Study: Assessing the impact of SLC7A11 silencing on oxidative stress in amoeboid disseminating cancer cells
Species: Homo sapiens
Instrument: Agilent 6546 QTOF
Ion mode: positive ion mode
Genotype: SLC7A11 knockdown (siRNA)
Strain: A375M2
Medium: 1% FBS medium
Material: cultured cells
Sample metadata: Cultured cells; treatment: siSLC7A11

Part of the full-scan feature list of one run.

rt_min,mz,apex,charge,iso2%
12.24,1012.395,6.3e3,3,-
12.25,934.759,1.0e4,-,-
12.25,1012.486,9.3e3,-,-
12.25,936.612,8.2e3,-,-
12.25,936.527,7.8e3,-,-
12.25,906.600,6.4e3,-,-
12.25,1016.314,6.1e3,-,-
12.27,1012.566,1.1e4,-,-
12.27,936.374,9.3e3,-,-
12.27,810.261,8.2e3,-,-
12.27,1014.404,6.2e3,-,-
12.29,916.292,1.5e4,-,-
12.29,992.484,1.2e4,3,-
12.29,1082.885,1.1e4,-,-
12.29,867.990,9.6e3,-,-
12.29,921.999,8.7e3,-,-
12.29,852.559,8.4e3,-,-
12.29,919.756,8.2e3,-,-
12.29,906.907,7.9e3,-,-
12.29,935.056,7.7e3,-,-
12.29,982.315,7.7e3,-,-
12.29,1012.813,6.9e3,-,-
12.30,916.455,1.8e4,-,-
12.30,992.736,1.8e4,-,-
12.30,993.070,1.5e4,-,-
12.30,916.604,1.4e4,-,-
12.30,916.374,1.4e4,-,-
12.30,992.988,1.3e4,-,-
12.30,1082.984,1.3e4,-,-
12.30,851.133,1.2e4,-,-
12.30,994.572,1.2e4,-,-
12.30,992.583,1.1e4,-,-
12.30,852.704,9.9e3,-,-
12.30,850.995,9.8e3,-,-
12.30,918.291,9.3e3,-,-
12.30,916.142,9.2e3,-,-
12.30,918.065,9.1e3,-,-
12.30,852.774,8.9e3,-,-
12.30,1084.987,8.5e3,-,-
12.30,1084.890,7.8e3,-,-
12.30,851.202,7.6e3,-,-
12.30,1007.814,6.3e3,-,-
12.30,1012.900,6.1e3,-,-
12.30,936.761,6.0e3,-,-
12.32,992.653,1.6e4,-,-
12.32,992.566,1.5e4,3,-
12.32,916.527,1.5e4,-,-
12.32,1082.899,1.3e4,-,-
12.32,1082.801,1.2e4,-,-
12.32,916.687,1.2e4,-,-
12.32,1083.072,1.2e4,-,-
12.32,851.062,9.8e3,-,-
12.32,994.730,9.6e3,-,-
12.32,1084.795,9.2e3,-,-
12.32,906.827,8.5e3,-,-
12.32,1082.623,7.9e3,-,-
12.32,1014.473,7.6e3,-,-
12.32,1014.659,6.4e3,-,-
12.34,934.914,8.7e3,-,-
12.34,996.235,8.1e3,-,-
12.35,377.213,2.4e4,-,-
12.35,994.655,8.0e3,-,-
12.39,1023.134,1.0e4,-,-
12.40,1023.032,2.3e4,-,-
12.40,1280.405,2.2e4,-,-
12.40,929.301,2.0e4,-,-
12.40,945.569,1.7e4,-,-
12.40,1158.242,1.4e4,-,-
12.40,947.659,1.4e4,-,-
12.40,1043.716,1.3e4,2,-
12.40,1044.030,1.3e4,2,-
12.40,945.933,1.2e4,-,-
12.40,1322.020,1.2e4,-,-
12.40,854.027,1.2e4,3,-
12.40,1177.469,1.1e4,-,-
12.40,1046.018,1.1e4,2,-
12.40,1141.242,1.1e4,-,-
12.40,1174.907,1.0e4,3,-
12.40,1028.922,8.6e3,-,-
12.40,1026.023,8.2e3,2,-
12.40,1322.270,8.1e3,-,-
12.40,1179.684,7.7e3,3,-
12.42,1040.126,2.7e4,-,-
12.42,1155.362,2.7e4,3,-
12.42,931.574,2.7e4,-,-
12.42,1460.041,2.7e4,1,-
12.42,931.481,2.6e4,-,-
12.42,852.197,2.3e4,-,-
12.42,945.754,1.8e4,-,-
12.42,1026.626,1.8e4,2,-
12.42,1159.576,1.7e4,3,-
12.42,1042.426,1.7e4,-,-
12.42,1157.915,1.7e4,-,-
12.42,1282.782,1.7e4,2,-
12.42,1160.354,1.7e4,-,-
12.42,1459.907,1.7e4,1,-
12.42,1140.136,1.7e4,3,-
12.42,1160.022,1.7e4,-,-
12.42,1280.905,1.7e4,-,-
12.42,1024.327,1.7e4,1,105
12.42,1135.473,1.6e4,-,-
12.42,933.477,1.6e4,-,-
12.42,1025.131,1.6e4,1,109
12.42,1282.658,1.5e4,2,-
12.42,1044.019,1.5e4,2,-
12.42,1026.423,1.5e4,2,-
12.42,1485.182,1.5e4,-,-
12.42,1281.028,1.5e4,-,-
12.42,1159.924,1.4e4,-,-
12.42,1305.150,1.4e4,-,-
12.42,1040.342,1.4e4,-,-
12.42,1028.523,1.4e4,2,-
12.42,930.215,1.4e4,-,-
12.42,1485.744,1.4e4,-,-
12.42,1460.897,1.4e4,-,-
12.42,1280.277,1.4e4,2,-
12.42,1302.396,1.4e4,2,-
12.42,1175.023,1.4e4,-,-
12.42,1162.350,1.3e4,-,-
12.42,1321.773,1.3e4,-,-
12.42,933.204,1.3e4,-,-
12.42,947.473,1.2e4,-,-
12.42,1029.128,1.1e4,-,-
12.42,1459.749,1.1e4,-,-
12.42,1136.088,1.1e4,2,-
12.42,1162.464,1.1e4,-,-
12.42,1025.231,1.1e4,-,-
12.42,1321.894,1.1e4,-,-
12.42,1164.575,1.1e4,-,-
12.42,947.569,1.1e4,-,-
12.42,949.021,1.1e4,-,-
12.42,1175.122,1.1e4,-,-
12.42,1488.460,1.0e4,-,-
12.42,1326.762,1.0e4,-,-
12.42,1156.136,1.0e4,-,-
12.42,1142.474,1.0e4,1,-
12.42,1155.137,9.9e3,3,-
12.42,1463.326,9.7e3,-,-
12.42,1463.600,9.4e3,-,-
12.42,949.203,9.4e3,-,-
12.42,1179.352,9.3e3,-,-
12.42,1142.914,9.2e3,3,-
12.42,1490.743,8.9e3,-,-
12.42,1057.816,8.9e3,-,-
12.42,1040.621,8.8e3,-,-
12.42,1326.392,8.7e3,-,-
12.42,1491.456,8.0e3,-,-
12.42,1324.521,8.0e3,-,-
12.42,949.751,7.9e3,-,-
12.42,1024.226,7.9e3,-,-
12.44,1022.129,2.6e4,-,-
12.44,1040.225,2.5e4,-,-
12.44,1040.029,2.5e4,-,-
12.44,931.845,2.5e4,1,39
12.44,1024.429,2.4e4,2,-
12.44,1039.928,2.4e4,2,-
12.44,1155.251,2.3e4,3,-
12.44,1039.826,2.2e4,2,-
12.44,1155.823,2.2e4,-,-
12.44,1300.282,2.2e4,-,-
12.44,1138.141,2.1e4,3,-
12.44,852.279,2.1e4,-,-
12.44,931.390,2.0e4,-,-
12.44,1485.461,1.9e4,-,-
12.44,1042.327,1.9e4,-,-
12.44,1042.523,1.9e4,-,-
12.44,1304.647,1.8e4,-,-
12.44,1140.247,1.8e4,3,-
12.44,931.937,1.8e4,-,-
12.44,1459.894,1.8e4,1,-
12.44,1042.123,1.7e4,2,-
12.44,1159.689,1.7e4,1,-
12.44,1043.826,1.7e4,2,-
12.44,933.573,1.7e4,-,-
12.44,852.112,1.6e4,3,-
12.44,1300.407,1.6e4,-,-
12.44,1302.652,1.6e4,-,-
12.44,1140.025,1.6e4,3,-
12.44,945.481,1.6e4,-,-
12.44,1304.397,1.6e4,2,-
12.44,1043.924,1.6e4,2,-
12.44,1304.528,1.6e4,2,-
12.44,1026.224,1.5e4,2,-
12.44,852.028,1.5e4,3,-
12.44,1157.802,1.5e4,3,-
12.44,933.114,1.5e4,-,-
12.44,229.138,1.4e4,-,-
12.44,930.122,1.4e4,-,-
12.44,933.025,1.4e4,-,-
12.44,852.529,1.4e4,-,-
12.44,1485.028,1.3e4,-,-
12.44,1282.403,1.3e4,2,-
12.44,1157.691,1.2e4,3,-
12.44,933.754,1.2e4,-,-
12.44,1022.033,1.2e4,-,-
12.44,947.751,1.2e4,-,-
12.44,1485.904,1.2e4,-,-
12.44,949.476,1.2e4,-,-
12.44,933.296,1.2e4,-,-
12.44,1177.576,1.1e4,-,-
